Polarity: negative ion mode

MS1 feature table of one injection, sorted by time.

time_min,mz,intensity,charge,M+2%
8.01,243.861,7.1e0,-,-
8.01,189.892,5.1e0,-,-
8.03,100.930,1.4e1,-,-
8.03,176.853,1.2e1,-,-
8.03,175.873,1.0e1,-,-
8.04,248.946,1.0e1,-,-
8.04,318.756,4.1e0,-,-
8.06,145.901,1.4e1,-,-
8.08,200.893,1.8e1,-,-
8.08,102.940,1.3e1,-,-
8.11,103.917,4.1e0,-,-
8.13,246.938,1.2e1,-,-
8.13,218.829,7.1e0,-,-
8.15,190.888,1.4e1,-,-
8.15,140.903,1.4e1,-,-
8.15,302.775,8.1e0,-,-
8.15,244.866,7.1e0,-,-
8.16,140.899,1.7e1,-,-
8.18,146.939,1.1e1,-,-
8.20,250.941,1.1e1,-,-
8.20,401.804,9.0e0,-,-
8.20,134.894,6.3e0,-,-
8.23,246.811,3.0e0,-,-
8.26,174.861,1.0e1,-,-
8.26,112.986,1.0e1,-,-
8.26,305.784,9.2e0,-,-
8.26,247.946,8.1e0,-,-
8.26,118.922,6.1e0,-,-
8.28,178.846,1.6e1,-,-
8.28,243.862,8.0e0,-,-
8.28,307.788,6.1e0,-,-
8.28,114.938,5.1e0,-,-
8.35,318.745,7.1e0,-,-
8.37,143.898,2.0e1,-,-
8.37,190.886,1.0e1,-,-
8.37,344.865,8.8e0,-,-
8.37,172.862,4.7e0,-,-
8.38,174.863,1.2e1,-,-
8.38,114.935,7.1e0,-,-
8.38,212.834,4.1e0,-,-
8.40,142.891,1.8e1,-,-
8.40,136.896,5.1e0,-,-
8.42,144.893,2.2e1,-,-
8.42,192.889,6.1e0,-,-
8.43,102.951,1.6e1,-,-
8.43,137.010,1.2e1,-,-
8.43,246.933,8.1e0,-,-
8.43,259.824,5.1e0,-,-
8.45,220.827,6.4e0,-,-
8.49,100.934,1.6e1,-,-
8.50,200.891,1.8e1,-,-
8.50,117.931,1.2e1,-,-
8.54,145.902,1.4e1,-,-
8.54,154.952,5.1e0,-,-
8.55,134.894,6.1e0,-,-
8.57,144.898,2.5e1,-,-
8.57,100.932,1.3e1,-,-
8.57,186.888,6.1e0,-,-
8.59,148.901,8.0e0,-,-
8.60,202.896,9.1e0,-,-
8.60,238.868,8.1e0,-,-
8.62,174.862,1.4e1,-,-
8.62,188.886,8.7e0,-,-
8.64,259.815,6.9e0,-,-
8.66,262.816,1.0e1,-,-
8.69,117.925,1.1e1,-,-
8.71,143.896,1.7e1,-,-
8.72,142.894,2.0e1,-,-
8.74,270.863,1.3e1,-,-
8.76,176.852,1.5e1,-,-
8.76,190.891,1.2e1,-,-
8.77,200.893,2.4e1,-,-
8.81,115.920,2.2e1,-,-
8.81,112.987,8.3e0,-,-
8.81,215.168,8.1e0,-,-
8.81,240.857,7.1e0,-,-
8.83,306.789,7.1e0,-,-
8.83,188.896,5.1e0,-,-
8.84,174.864,1.1e1,-,-
8.84,134.894,8.1e0,-,-
8.86,148.898,1.5e1,-,-
8.86,300.798,6.1e0,-,-
8.88,100.935,1.4e1,-,-
8.88,102.933,8.3e0,-,-
8.88,167.882,5.8e0,-,-
8.89,136.895,7.1e0,-,-
8.91,140.898,1.3e1,-,-
8.91,626.626,7.1e0,-,-
8.93,145.898,1.4e1,-,-
8.93,181.896,8.1e0,-,-
8.94,154.948,6.1e0,-,-
8.94,101.935,4.1e0,-,-
8.96,164.897,2.1e1,-,-
8.96,244.860,9.1e0,-,-
9.00,142.888,1.5e1,-,-
9.01,248.939,1.2e1,-,-
9.01,245.816,3.0e0,-,-
9.03,186.890,6.1e0,-,-
9.03,238.870,5.1e0,-,-
9.03,215.163,4.1e0,-,-
9.05,242.859,1.0e1,-,-
9.05,221.846,7.1e0,-,-
9.06,100.930,1.1e1,-,-
9.06,136.893,7.1e0,-,-
9.08,200.896,1.7e1,-,-
9.11,117.926,1.1e1,-,-
9.11,307.774,4.1e0,-,-
9.13,144.894,2.2e1,-,-
9.13,140.902,1.3e1,-,-
9.13,270.863,1.2e1,-,-
9.17,174.862,1.1e1,-,-
9.17,112.986,8.1e0,-,-
9.17,259.851,7.1e0,-,-
9.17,635.006,4.1e0,-,-
9.18,169.876,6.1e0,-,-
9.20,142.897,1.2e1,-,-
9.22,158.893,2.6e1,-,-
9.23,100.934,1.7e1,-,-
9.23,248.934,1.0e1,-,-
9.23,362.738,5.6e0,-,-
9.27,221.150,1.1e1,-,-
9.27,250.934,6.1e0,-,-
9.27,101.967,6.1e0,-,-
9.27,303.790,6.1e0,-,-
9.28,148.900,1.1e1,-,-
9.28,136.895,5.1e0,-,-
9.30,236.109,1.5e1,-,-
9.30,293.179,1.0e1,-,-
9.32,117.928,1.3e1,-,-
9.32,246.855,1.1e1,-,-
9.32,320.753,7.7e0,-,-
9.32,258.823,6.1e0,-,-
9.34,308.770,6.1e0,-,-
9.35,102.937,1.2e1,-,-
9.35,146.935,1.1e1,-,-
9.35,118.924,8.1e0,-,-
9.35,247.947,4.3e0,-,-
9.39,178.845,1.6e1,-,-
9.39,143.895,1.2e1,-,-
9.39,322.780,5.1e0,-,-
9.39,119.910,3.7e0,-,-
9.40,246.938,1.0e1,-,-
9.42,158.895,2.3e1,-,-
9.42,134.889,9.5e0,-,-
9.44,174.862,1.4e1,-,-
9.44,103.919,5.1e0,-,-
9.45,137.007,1.2e1,-,-
9.45,250.937,7.1e0,-,-
9.47,180.847,9.1e0,-,-
9.51,178.847,1.2e1,-,-
9.52,145.897,9.1e0,-,-
9.54,158.891,2.4e1,-,-
9.54,117.928,1.8e1,-,-
9.54,248.943,9.1e0,-,-
9.56,100.936,2.0e1,-,-
9.56,101.969,1.0e1,-,-
9.56,307.784,1.0e1,-,-
9.56,168.992,8.1e0,-,-
9.56,308.792,6.5e0,-,-
9.57,262.816,1.2e1,-,-
9.57,134.894,1.1e1,-,-
9.57,167.890,3.0e0,-,-
9.57,187.854,3.0e0,-,-
9.61,146.898,2.3e1,-,-
9.61,368.975,2.0e1,-,-
9.61,190.890,8.9e0,-,-
9.61,189.885,3.0e0,-,-
9.62,144.896,2.3e1,-,-
9.62,137.009,1.0e1,-,-
9.66,174.868,1.5e1,-,-
9.66,146.936,1.3e1,-,-
9.68,100.934,1.9e1,-,-
9.68,178.842,1.4e1,-,-
9.68,148.899,1.1e1,-,-
9.68,318.756,5.1e0,-,-
9.69,102.943,1.7e1,-,-
9.69,262.826,1.2e1,-,-
9.69,220.828,3.0e0,-,-
9.71,368.980,2.0e1,-,-
9.73,101.930,4.1e0,-,-
9.74,174.861,1.3e1,-,-
9.76,102.951,1.0e1,-,-
9.78,176.855,1.4e1,-,-
9.78,217.842,9.1e0,-,-
9.78,104.931,7.1e0,-,-
9.79,112.987,9.1e0,-,-
9.79,186.892,4.1e0,-,-
9.81,158.894,2.6e1,-,-
9.81,114.935,9.1e0,-,-
9.83,140.901,1.7e1,-,-
9.83,201.895,6.1e0,-,-
9.83,138.890,6.1e0,-,-
9.86,202.896,1.5e1,-,-
9.88,673.593,3.0e0,-,-
9.90,304.783,9.1e0,-,-
9.90,169.883,6.1e0,-,-
9.91,188.888,1.0e1,-,-
9.93,143.899,1.6e1,-,-
9.95,176.855,1.1e1,-,-
9.97,300.789,8.1e0,-,-
9.98,244.866,1.0e1,-,-
10.00,259.817,1.2e1,-,-
10.00,190.888,1.1e1,-,-
10.02,174.866,1.4e1,-,-
10.05,102.955,8.3e0,-,-
10.05,322.743,6.1e0,-,-
10.07,238.872,5.7e0,-,-
10.08,102.934,1.1e1,-,-
10.08,246.861,8.0e0,-,-
10.14,140.903,1.2e1,-,-
10.14,259.828,8.1e0,-,-
10.14,320.755,7.1e0,-,-
10.14,134.895,7.1e0,-,-
10.14,125.926,4.1e0,-,-
10.17,306.792,7.2e0,-,-
10.19,117.930,1.6e1,-,-
10.19,137.009,9.1e0,-,-
10.19,256.827,7.1e0,-,-
10.20,103.921,6.1e0,-,-
10.24,174.866,1.5e1,-,-
10.25,200.894,2.4e1,-,-
10.27,174.862,1.4e1,-,-
10.29,146.898,2.1e1,-,-
10.29,142.893,1.7e1,-,-
10.31,144.889,2.3e1,-,-
10.31,164.898,2.2e1,-,-
10.31,102.947,1.7e1,-,-
10.31,190.888,1.0e1,-,-
10.32,100.938,1.5e1,-,-
10.34,167.877,6.7e0,-,-
10.34,101.968,6.1e0,-,-
10.37,202.900,1.3e1,-,-
10.39,401.797,7.1e0,-,-
10.44,639.655,3.0e0,-,-
10.46,178.847,1.0e1,-,-
10.46,259.817,7.1e0,-,-
10.46,101.925,3.0e0,-,-
10.49,156.896,2.5e1,-,-
10.49,112.988,8.1e0,-,-
10.51,164.894,2.5e1,-,-
10.51,146.902,1.9e1,-,-
10.51,145.899,1.0e1,-,-
10.53,146.939,1.0e1,-,-
10.53,177.867,4.1e0,-,-
10.54,137.013,9.7e0,-,-
10.54,146.935,7.2e0,-,-
10.56,143.899,1.9e1,-,-
10.56,118.926,9.0e0,-,-
10.56,167.969,5.1e0,-,-
10.58,202.889,9.1e0,-,-
10.59,137.009,1.4e1,-,-
10.59,176.847,1.0e1,-,-
10.59,102.966,6.3e0,-,-
10.59,101.971,5.1e0,-,-
10.59,184.891,4.7e0,-,-
10.61,154.950,8.1e0,-,-
10.63,136.891,7.1e0,-,-
10.65,156.895,2.4e1,-,-
10.65,164.896,2.3e1,-,-
10.65,142.893,1.7e1,-,-
10.65,169.879,9.1e0,-,-
10.65,485.282,6.1e0,-,-
10.65,181.902,5.1e0,-,-
10.68,174.867,1.6e1,-,-
10.68,148.900,1.2e1,-,-
10.70,102.951,1.1e1,-,-
10.70,190.893,9.8e0,-,-
10.71,187.891,9.1e0,-,-
10.73,243.856,1.0e1,-,-
10.75,146.897,1.6e1,-,-
10.75,114.936,7.9e0,-,-
10.75,101.965,5.1e0,-,-
10.76,167.971,7.1e0,-,-
10.78,184.894,7.1e0,-,-
10.78,340.846,7.1e0,-,-
10.78,248.947,6.1e0,-,-
10.80,127.929,4.1e0,-,-
10.82,112.985,1.3e1,-,-
10.82,270.867,1.2e1,-,-
10.83,144.890,1.8e1,-,-
10.87,146.934,1.2e1,-,-
10.88,143.901,1.3e1,-,-
10.88,144.923,8.0e0,-,-
10.88,308.782,5.1e0,-,-
10.88,258.821,4.1e0,-,-
10.90,102.936,9.2e0,-,-
10.92,136.896,5.1e0,-,-
10.93,188.884,6.6e0,-,-
10.95,202.890,1.3e1,-,-
10.95,270.864,1.0e1,-,-
10.95,146.939,8.1e0,-,-
10.97,143.897,1.2e1,-,-
10.99,144.889,2.2e1,-,-
11.02,161.896,1.8e1,-,-
11.02,140.901,1.3e1,-,-
11.02,485.281,1.2e1,-,-
11.02,163.888,4.1e0,-,-
11.07,190.888,1.1e1,-,-
11.09,144.895,1.3e1,-,-
11.14,158.894,2.2e1,-,-
11.14,189.852,4.1e0,-,-
11.16,176.853,1.2e1,-,-
11.16,146.935,5.1e0,-,-
11.17,142.899,1.5e1,-,-
11.17,243.855,6.4e0,-,-
11.19,174.865,1.6e1,-,-
11.19,277.150,6.1e0,-,-
11.21,146.899,2.1e1,-,-
11.24,161.892,2.3e1,-,-
11.26,143.901,1.2e1,-,-
11.26,101.928,6.1e0,-,-
11.27,164.893,2.1e1,-,-
11.27,202.892,9.6e0,-,-
11.27,243.193,6.1e0,-,-
11.29,262.826,9.6e0,-,-
11.29,102.936,9.1e0,-,-
11.29,246.936,8.1e0,-,-
11.29,101.968,7.1e0,-,-
11.31,134.894,8.3e0,-,-
11.33,174.858,5.5e0,-,-
11.39,148.904,1.0e1,-,-
11.39,144.925,7.1e0,-,-
11.39,199.850,5.1e0,-,-
11.41,143.896,1.4e1,-,-
11.43,174.867,1.4e1,-,-
11.43,270.863,1.0e1,-,-
11.43,146.941,8.1e0,-,-
11.44,181.898,4.1e0,-,-
11.53,429.802,8.1e0,-,-
11.53,167.881,7.1e0,-,-
11.55,243.816,5.5e0,-,-
11.56,137.009,1.2e1,-,-
11.56,143.901,8.2e0,-,-
11.58,401.802,7.1e0,-,-
11.60,158.893,1.7e1,-,-
11.60,146.934,9.1e0,-,-
11.60,307.800,5.1e0,-,-
11.60,184.891,4.1e0,-,-
11.63,140.902,9.9e0,-,-
11.63,187.892,6.1e0,-,-
11.63,125.929,6.1e0,-,-
11.63,297.152,5.1e0,-,-
11.65,104.932,7.1e0,-,-
11.67,161.893,1.8e1,-,-
11.67,485.280,1.4e1,-,-
11.68,144.894,2.0e1,-,-
11.68,112.986,1.2e1,-,-
11.68,143.898,9.1e0,-,-
11.72,134.896,1.1e1,-,-
11.72,137.009,1.0e1,-,-
11.73,199.847,6.1e0,-,-
11.75,154.953,5.1e0,-,-
11.77,161.891,1.7e1,-,-
11.77,248.940,5.1e0,-,-
11.78,201.895,9.1e0,-,-
11.78,190.893,8.1e0,-,-
11.80,136.892,7.6e0,-,-
11.82,167.975,5.1e0,-,-
11.84,102.941,1.5e1,-,-
11.84,180.838,6.7e0,-,-
11.87,140.902,1.2e1,-,-
11.87,143.900,1.0e1,-,-
11.87,266.151,5.1e0,-,-
11.89,159.894,2.2e1,-,-
11.89,125.929,6.1e0,-,-
11.92,164.894,1.9e1,-,-
11.92,485.285,1.5e1,-,-
11.92,101.972,5.1e0,-,-
11.94,160.892,2.4e1,-,-
11.94,174.867,1.4e1,-,-
11.94,143.897,1.1e1,-,-
11.94,262.826,7.1e0,-,-
11.95,240.861,7.1e0,-,-
11.99,137.006,7.1e0,-,-
12.01,112.985,1.4e1,-,-
12.02,144.890,2.3e1,-,-
12.04,174.862,1.5e1,-,-
12.06,261.820,5.1e0,-,-
12.06,145.895,5.1e0,-,-
12.06,271.233,5.1e0,-,-
12.07,118.923,7.1e0,-,-
12.11,168.989,6.1e0,-,-
12.12,134.893,1.0e1,-,-
12.12,114.938,6.1e0,-,-
12.19,113.928,4.1e0,-,-
12.23,146.898,1.9e1,-,-
12.23,137.008,1.3e1,-,-
12.24,161.895,2.1e1,-,-
12.24,169.872,8.1e0,-,-
12.24,190.886,8.1e0,-,-
12.24,104.931,5.6e0,-,-
12.26,158.894,1.6e1,-,-
12.26,340.850,5.1e0,-,-
12.28,199.852,5.1e0,-,-
12.29,156.896,1.9e1,-,-
12.29,117.925,1.6e1,-,-
12.31,142.885,1.4e1,-,-
12.33,144.923,1.0e1,-,-
12.33,112.986,9.1e0,-,-
12.35,163.890,7.1e0,-,-
